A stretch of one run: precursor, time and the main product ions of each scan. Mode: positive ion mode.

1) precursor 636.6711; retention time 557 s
(636.6668, 100); (634.6307, 2); (619.6578, 1); (619.6191, 1); (618.6542, 33); (368.4183, 1); (368.3903, 6); (314.3471, 1); (296.3366, 1); (286.3102, 2); (268.2993, 17)

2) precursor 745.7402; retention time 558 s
(745.7297, 25); (710.4454, 7); (709.7515, 5); (687.5753, 100); (573.4834, 4); (319.2211, 7); (184.0695, 8); (88.1132, 22); (80.9509, 3)

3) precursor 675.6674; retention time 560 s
(675.6711, 13); (658.6381, 2); (640.6296, 100); (360.3532, 12)

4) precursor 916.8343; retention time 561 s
(881.7613, 100); (863.7521, 7); (603.5362, 15); (601.5206, 4); (599.5045, 26); (597.4900, 3); (261.2210, 4)

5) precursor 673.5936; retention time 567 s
(673.5922, 100); (369.3520, 81); (367.3357, 12); (305.2453, 10); (287.2783, 2); (257.2242, 2); (243.2085, 3); (175.1485, 2); (161.1312, 3); (149.1329, 2); (147.1160, 3); (135.1183, 2)

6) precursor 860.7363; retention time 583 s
(860.7266, 100); (843.7651, 1); (843.7036, 12); (589.4922, 2); (587.4701, 3); (577.5193, 11); (575.5029, 3); (551.5071, 15); (549.4888, 58)

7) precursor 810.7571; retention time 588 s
(810.7528, 100); (808.1275, 3); (775.6576, 2); (751.5966, 5); (751.5586, 4); (751.5102, 3); (627.5339, 3); (579.5209, 4); (551.5172, 9); (531.4506, 3); (523.4819, 8); (523.4558, 6); (184.0722, 25); (88.1133, 25)

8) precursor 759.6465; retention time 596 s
(759.6454, 100); (587.5132, 1); (531.4443, 1); (517.4230, 1); (509.4570, 1); (503.4106, 1); (495.4397, 1); (481.4329, 1); (185.0761, 2); (184.0722, 11)

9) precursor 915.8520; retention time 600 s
(898.7529, 30); (616.5045, 6); (615.4958, 3); (604.5374, 100); (603.5334, 47); (602.5185, 6); (601.5164, 3); (88.1122, 7)

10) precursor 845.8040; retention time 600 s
(843.0386, 7); (828.7157, 90); (810.7032, 18); (602.5195, 18); (601.5173, 9); (600.5067, 76); (599.5028, 30); (576.5054, 32); (575.5021, 16); (574.4905, 78); (573.4880, 38); (572.4752, 74); (571.4714, 34); (550.4909, 100); (549.4872, 57); (548.4749, 89); (547.4716, 52); (546.4583, 42); (545.4557, 23); (313.2741, 4); (262.2238, 5); (261.2209, 10)

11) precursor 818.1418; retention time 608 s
(800.7851, 59); (579.4987, 75); (575.5048, 100); (551.5181, 24)

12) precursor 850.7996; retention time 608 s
(833.7457, 20); (833.7227, 7); (815.6631, 6); (799.6239, 5); (606.5413, 6); (605.5302, 41); (604.5305, 52); (603.5268, 31); (602.5215, 12); (579.5143, 44); (578.5160, 69); (577.5065, 82); (576.6871, 5); (576.4983, 68); (575.5020, 39); (574.4843, 15); (553.4980, 50); (552.4998, 85); (551.4915, 100); (550.4876, 92); (549.4845, 48); (548.4749, 17)

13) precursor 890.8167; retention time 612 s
(890.8092, 100); (873.7853, 2); (873.7537, 4); (873.7289, 2); (873.6967, 1); (872.8229, 1); (855.7462, 1); (617.5198, 4); (603.5327, 3); (591.4780, 1); (589.4868, 2); (586.5906, 7); (579.5358, 42); (577.5646, 1); (577.5208, 12); (575.5069, 2); (313.2704, 1); (264.2708, 4); (100.1129, 1); (88.1134, 7)

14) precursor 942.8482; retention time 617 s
(942.8437, 100); (925.7733, 1); (631.5532, 1); (100.1151, 1); (88.1131, 12)

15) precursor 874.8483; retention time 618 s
(871.9870, 4); (857.7578, 23); (839.7432, 4); (603.5324, 31); (601.5174, 95); (600.5049, 3); (579.5234, 3); (578.5192, 2); (577.5168, 82); (576.5060, 3); (575.5017, 100); (553.5081, 2); (552.5059, 2); (339.2894, 2); (313.2725, 3); (265.2527, 3); (263.2362, 4)

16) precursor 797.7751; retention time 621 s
(608.5659, 3); (580.5397, 13); (579.5370, 4); (552.5056, 60); (551.5016, 24); (524.4763, 100); (523.4720, 51); (496.4428, 19); (495.4419, 11)

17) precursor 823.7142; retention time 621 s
(821.1251, 4); (806.7294, 6); (606.5529, 4); (580.5350, 2); (578.5214, 78); (577.5180, 38); (552.5067, 35); (551.5021, 17); (550.4899, 100); (549.4868, 65); (524.4744, 78); (523.4717, 56); (522.4597, 7); (521.4549, 4); (239.2363, 2)

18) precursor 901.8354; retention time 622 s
(884.7806, 25); (866.7722, 3); (628.5322, 7); (627.5319, 4); (604.5389, 55); (603.5363, 27); (602.5234, 100); (601.5200, 52); (600.5081, 5); (599.5024, 2); (580.5329, 5); (579.5242, 7); (578.5208, 7); (577.5197, 2); (576.5098, 2)

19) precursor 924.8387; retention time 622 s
(921.8481, 6); (907.7769, 77); (889.7726, 6); (653.5515, 3); (651.5359, 64); (627.5350, 24); (625.5203, 91); (623.5048, 5); (603.5359, 100); (601.5222, 20); (577.5200, 55); (575.5054, 24); (339.2900, 14); (337.2743, 2); (315.2688, 2); (313.2564, 12); (295.2433, 3); (287.2393, 8); (269.2266, 5); (265.2541, 3); (203.1805, 5)

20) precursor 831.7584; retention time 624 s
(829.1684, 3); (829.1136, 3); (829.0851, 3); (813.7521, 8); (813.7288, 17); (603.5281, 18); (577.5203, 37); (575.4995, 100); (551.5012, 52); (549.4856, 52); (547.4752, 6); (501.4626, 5); (339.2965, 2); (313.2735, 10); (265.2528, 2); (263.2368, 4); (239.2380, 2)

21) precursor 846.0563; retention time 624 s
(573.4818, 67); (563.5145, 100); (551.4967, 66)

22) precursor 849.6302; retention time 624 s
(847.0629, 4); (832.7458, 8); (814.7296, 2); (604.5385, 19); (603.5347, 8); (578.5211, 41); (577.5178, 22); (576.5060, 100); (575.5031, 66); (552.5060, 63); (551.5032, 42); (550.4912, 55); (549.4879, 34); (548.4744, 6); (547.4719, 3); (313.2749, 3); (263.2373, 3); (239.2365, 2)

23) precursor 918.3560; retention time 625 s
(918.3510, 94); (915.4140, 2); (614.8986, 22); (613.8914, 100); (612.8855, 21); (611.9335, 2)

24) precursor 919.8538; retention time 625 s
(919.8538, 35); (615.8975, 32); (614.8943, 100); (613.8907, 58); (612.8777, 3); (88.1130, 4)

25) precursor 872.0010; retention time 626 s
(854.8542, 40); (615.6246, 11); (615.4995, 57); (601.5217, 90); (599.5551, 34); (591.5205, 100); (575.5190, 33); (572.4774, 44); (565.5333, 33); (565.4948, 22); (551.4791, 97); (545.4631, 43); (537.4879, 85); (523.4763, 31); (337.2746, 34); (265.2763, 22)

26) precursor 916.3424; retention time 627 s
(916.3394, 100); (614.8909, 3); (613.8912, 20); (612.8854, 51); (611.8788, 55); (610.8718, 6)

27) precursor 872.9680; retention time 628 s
(870.0365, 4); (869.9824, 8); (855.7424, 40); (855.7101, 4); (608.6044, 3); (605.5394, 6); (601.5155, 18); (599.5098, 55); (592.5419, 4); (591.5357, 4); (590.6024, 4); (589.5018, 4); (577.5200, 42); (575.5008, 100); (573.4891, 31); (565.4976, 5); (563.5061, 20); (551.4995, 9); (549.4849, 9); (537.4919, 16); (313.2758, 4); (239.2346, 5)

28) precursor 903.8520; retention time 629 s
(900.9276, 3); (886.7886, 34); (868.7744, 5); (630.5460, 11); (629.5425, 10); (628.5410, 4); (608.5612, 2); (607.5604, 2); (606.5452, 31); (605.5406, 34); (604.5363, 100); (603.5304, 70); (602.5201, 32); (601.5126, 17); (600.5032, 5); (580.5279, 5); (579.5242, 6); (578.5203, 8); (577.5157, 5); (576.5102, 2)

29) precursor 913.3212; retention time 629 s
(913.3193, 100); (910.4124, 1); (896.7694, 3); (895.8621, 2); (895.7762, 1); (894.8606, 3); (614.5305, 2); (613.8918, 3); (613.5307, 1); (612.8833, 8); (612.5095, 1); (611.8828, 14); (610.8730, 16); (609.8653, 19); (608.8611, 20); (607.8497, 1); (604.5430, 1); (592.5391, 8); (591.5349, 9); (565.5189, 2); (287.2363, 1); (264.2714, 1)

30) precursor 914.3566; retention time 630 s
(911.9321, 3); (897.7864, 13); (896.8807, 8); (895.8812, 4); (634.6530, 4); (632.6365, 3); (629.5540, 5); (627.5417, 8); (617.5529, 19); (615.5345, 27); (614.8952, 3); (613.8961, 16); (612.8854, 39); (611.8810, 82); (610.8747, 100); (609.8690, 90); (608.8578, 6); (601.5202, 23); (593.5485, 6); (592.5416, 12); (591.5336, 11); (589.5173, 4)

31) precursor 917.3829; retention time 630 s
(614.9029, 5); (613.8930, 58); (612.8861, 100); (611.8822, 8)

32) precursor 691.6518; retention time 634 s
(674.5928, 4); (370.3550, 100); (369.3513, 81); (243.2095, 2); (161.1317, 3); (147.1158, 3)

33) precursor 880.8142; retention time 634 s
(880.8142, 100); (878.0261, 1); (876.7907, 1); (863.7856, 3); (607.5485, 14); (606.5431, 22); (605.5417, 15); (604.5358, 6); (603.5314, 2); (581.5311, 21); (580.5292, 34); (579.5248, 26); (578.5220, 10); (577.5141, 4)

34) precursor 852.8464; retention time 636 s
(850.0701, 2); (835.7644, 3); (607.5598, 6); (606.5555, 3); (581.5375, 4); (580.5370, 3); (579.5270, 100); (578.5233, 85); (577.5208, 25); (553.5114, 56); (552.5084, 55); (551.5021, 24); (550.4925, 7)

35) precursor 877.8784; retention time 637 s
(875.0071, 6); (860.7791, 18); (842.7676, 2); (606.5493, 8); (605.5532, 3); (604.5374, 82); (603.5332, 58); (602.6108, 2); (580.5344, 20); (580.0999, 3); (579.5326, 12); (578.5208, 100); (577.5172, 73); (576.5067, 24); (575.5034, 14); (339.2896, 2); (313.2742, 2); (266.2562, 3); (265.2525, 6); (239.2367, 2)

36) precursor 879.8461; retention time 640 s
(876.9983, 3); (862.7914, 6); (608.5630, 5); (607.5599, 4); (606.5477, 89); (605.5408, 78); (604.5367, 25); (603.5340, 4); (582.5432, 9); (581.5425, 14); (580.5319, 100); (579.5255, 99); (578.5203, 90); (577.5131, 40); (576.5069, 8); (550.4901, 3)

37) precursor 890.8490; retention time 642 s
(887.9752, 2); (873.7927, 6); (617.5513, 27); (605.5502, 8); (603.5358, 64); (593.5501, 5); (591.5353, 100); (589.5197, 11); (577.5194, 23); (563.5033, 2); (265.2528, 2)

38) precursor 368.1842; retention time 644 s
(351.2230, 99); (327.1748, 95); (257.2222, 85); (247.2641, 21); (243.2104, 62); (215.1823, 58); (199.0769, 19); (173.1337, 26); (171.1186, 17); (161.1315, 67); (160.1269, 100); (147.1180, 16); (145.1023, 32); (88.1108, 12)

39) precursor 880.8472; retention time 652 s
(863.7841, 2); (607.5605, 100); (606.5500, 46); (605.5483, 15); (581.5426, 51); (580.5386, 44); (579.5286, 77); (578.5204, 47); (577.5154, 13); (551.5067, 26)

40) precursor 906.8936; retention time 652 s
(889.8168, 5); (633.5818, 40); (632.5698, 5); (609.5732, 11); (608.5690, 8); (607.5608, 100); (606.5546, 58); (605.5448, 70); (604.5401, 44); (603.5361, 14); (579.5312, 5); (578.5201, 4); (577.5200, 46); (576.5102, 2)

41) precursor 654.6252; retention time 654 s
(654.6223, 56); (637.2987, 6); (487.3286, 2); (370.3564, 2); (369.3524, 100); (367.3351, 13); (243.2072, 4); (161.1336, 5); (147.1186, 4)

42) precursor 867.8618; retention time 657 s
(580.5390, 100); (579.5342, 50)

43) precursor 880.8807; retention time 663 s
(635.5972, 3); (607.5658, 61); (593.5508, 3); (579.5344, 100); (551.5011, 7)

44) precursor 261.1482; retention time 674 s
(243.1153, 6); (242.9719, 19); (226.1507, 8); (226.1203, 8); (205.1157, 6); (201.0605, 10); (201.0269, 9); (200.9327, 8); (191.0887, 10); (160.0376, 10); (160.0322, 9); (159.9971, 18); (159.9711, 8); (159.0316, 23); (158.9981, 24); (142.0894, 4); (141.0424, 12); (141.0112, 13); (140.0011, 24); (99.9799, 23); (98.9756, 100); (95.0847, 6)

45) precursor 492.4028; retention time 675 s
(492.4036, 37); (475.2984, 15); (419.2324, 7); (363.1719, 12); (307.1091, 5); (251.0459, 3); (149.0214, 2); (102.1279, 100); (60.0824, 2)

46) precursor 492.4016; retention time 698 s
(492.4033, 47); (475.2965, 15); (419.2354, 8); (391.2843, 2); (363.1721, 13); (307.1084, 6); (251.0446, 4); (149.0219, 3); (102.1279, 100); (60.0838, 2)

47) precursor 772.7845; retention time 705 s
(772.7915, 100); (755.7634, 79); (643.6400, 4); (571.6182, 4); (545.5337, 2); (531.5160, 2); (517.5004, 2); (503.4806, 2); (492.5508, 6); (475.5251, 36); (473.5091, 2); (447.4246, 2); (298.2757, 3); (279.2323, 3); (184.0733, 2); (139.1476, 2); (125.1320, 2); (111.1173, 2); (97.1015, 2)

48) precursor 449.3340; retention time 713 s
(389.2080, 5); (366.2072, 14); (102.1307, 4); (102.1254, 3); (84.0807, 3); (59.0627, 100)

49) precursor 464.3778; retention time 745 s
(464.3741, 100); (447.3370, 4); (447.1202, 73); (431.0858, 61); (429.3753, 3); (429.0861, 16); (343.0163, 69); (342.0199, 7); (341.0462, 5); (341.0199, 18); (327.0389, 4); (326.9955, 4); (326.9799, 7); (223.0635, 5); (207.0336, 7); (149.0602, 3); (149.0284, 2); (147.0666, 10); (88.1115, 8); (74.0983, 60); (73.0492, 3)

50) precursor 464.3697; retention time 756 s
(464.3737, 100); (447.1143, 76); (431.0882, 38); (429.0994, 3); (429.0836, 10); (382.2975, 2); (381.2007, 11); (343.0136, 52); (342.0157, 10); (341.0156, 20); (326.9880, 3); (223.0683, 7); (207.0321, 9); (149.0224, 3); (147.0658, 4); (88.1139, 5); (74.0978, 62); (73.0463, 4)

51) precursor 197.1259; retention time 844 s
(197.1288, 100); (180.1088, 2); (155.9756, 44); (155.1161, 10); (155.0810, 58); (155.0470, 4); (154.9796, 3); (141.0907, 14); (138.0865, 3); (137.1057, 3); (122.0626, 2); (114.9496, 22); (113.9496, 6); (113.0736, 6); (113.0506, 10); (113.0351, 54); (112.0464, 2); (111.9832, 4); (85.0416, 2); (72.9390, 6); (70.9590, 6); (57.0723, 6)

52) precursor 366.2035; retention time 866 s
(349.2724, 6); (349.1969, 4); (331.2730, 4); (324.1962, 13); (324.1635, 2); (313.2622, 3); (283.1819, 3); (283.1550, 3); (282.1779, 15); (279.0937, 100); (265.1218, 5); (223.1060, 15); (223.0688, 3); (222.1239, 3); (217.1534, 3); (201.0479, 11); (181.0622, 8); (127.0861, 3); (101.0570, 3); (88.1133, 50); (84.0812, 5)

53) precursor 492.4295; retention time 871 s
(475.2979, 16); (419.2349, 8); (391.2873, 2); (363.1721, 14); (307.1098, 6); (251.0455, 4); (149.0231, 2); (102.1284, 100); (60.0836, 2)

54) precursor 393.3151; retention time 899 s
(281.1656, 9); (280.1629, 7); (263.1548, 2); (262.1510, 2); (169.0380, 10); (168.0369, 11); (167.0339, 10); (151.0279, 60); (150.0265, 92); (149.0228, 100); (121.0287, 2); (114.1379, 2); (113.1327, 2); (71.0865, 5); (57.0725, 3)

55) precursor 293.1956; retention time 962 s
(276.1889, 9); (275.1985, 27); (251.1412, 35); (237.1129, 100); (233.0446, 27); (210.1643, 17); (210.1262, 11); (209.1205, 16); (209.1083, 28); (195.1065, 20); (173.9913, 29); (173.0094, 23); (172.9880, 99); (167.0562, 17); (154.9775, 11); (149.0238, 38); (128.9535, 50); (112.9878, 12); (112.9747, 16); (102.1288, 28); (101.0618, 15); (84.0802, 18)

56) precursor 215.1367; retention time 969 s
(215.1357, 20); (198.1308, 6); (197.1156, 3); (174.0081, 8); (173.9811, 3); (173.1283, 44); (173.0931, 4); (155.9973, 5); (154.9772, 81); (131.9619, 14); (131.0813, 24); (127.0872, 2); (114.0351, 3); (113.9509, 100); (113.0350, 2); (98.9788, 2); (89.0360, 11); (71.9423, 7); (70.0662, 2); (69.9625, 10); (54.9396, 3)

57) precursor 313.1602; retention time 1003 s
(296.1945, 3); (269.0334, 10); (239.0693, 5); (205.0844, 30); (187.0303, 4); (149.0229, 100); (121.0285, 3); (105.0301, 5); (91.0552, 82); (65.0416, 3)

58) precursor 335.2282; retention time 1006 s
(293.1604, 3); (274.9499, 3); (256.9678, 7); (252.1401, 5); (252.1057, 4); (234.1288, 2); (223.0960, 5); (205.0857, 9); (149.0238, 100); (104.9911, 5); (88.1122, 2)

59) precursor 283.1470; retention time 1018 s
(266.1169, 5); (265.2162, 3); (241.1589, 6); (241.1454, 3); (241.1238, 5); (227.0865, 25); (224.1000, 4); (223.1053, 15); (223.0800, 8); (223.0469, 5); (196.1430, 3); (181.0587, 3); (171.0225, 27); (163.0259, 28); (162.9875, 11); (154.0970, 4); (139.0124, 6); (127.0870, 3); (114.9612, 100); (102.9684, 38); (96.9506, 16); (84.0821, 4)

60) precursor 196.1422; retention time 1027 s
(196.1444, 63); (179.1046, 6); (179.0873, 4); (161.0948, 5); (154.9771, 92); (154.0966, 33); (154.0592, 4); (137.0376, 2); (131.9606, 3); (113.9510, 100); (112.0500, 27); (71.9420, 13); (69.9629, 14); (54.9400, 3)

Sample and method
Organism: Homo sapiens
Sample: material: plasma
Data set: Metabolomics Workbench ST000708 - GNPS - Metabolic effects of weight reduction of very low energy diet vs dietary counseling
